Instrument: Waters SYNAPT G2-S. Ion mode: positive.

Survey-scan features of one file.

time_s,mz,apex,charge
24,298.3097,1.1e3,-
24,227.1764,1.1e3,-
24,152.0160,1.1e3,-
24,163.1479,1.0e3,-
24,271.0951,1.0e3,-
24,179.0859,9.5e2,-
24,339.2303,9.5e2,-
24,519.1414,9.2e2,-
24,317.1486,8.8e2,-
24,311.2020,8.6e2,-
24,615.4502,8.3e2,-
25,341.3040,8.6e3,1
25,822.4788,7.4e3,1
25,219.1737,7.4e3,1
25,338.3407,6.8e3,1
25,161.1321,3.6e3,-
25,311.2722,2.8e3,-
25,175.1477,2.1e3,-
25,263.2361,2.1e3,-
25,149.1324,2.0e3,-
25,806.5046,2.0e3,1
25,429.3714,1.9e3,-
25,245.2260,1.8e3,-
25,708.5101,1.7e3,-
25,605.3069,1.7e3,-
25,189.1632,1.7e3,-
25,109.1012,1.6e3,-
25,130.9581,1.5e3,-
25,554.2395,1.4e3,-
25,232.9554,1.4e3,-
25,133.1006,1.4e3,-
25,145.1009,1.4e3,-
25,339.2888,1.4e3,-
25,81.0699,1.4e3,-
25,480.2029,1.3e3,-
25,671.4851,1.3e3,-
25,552.2256,1.3e3,-
25,173.1324,1.3e3,-
25,410.3164,1.2e3,-
25,217.1948,1.1e3,-
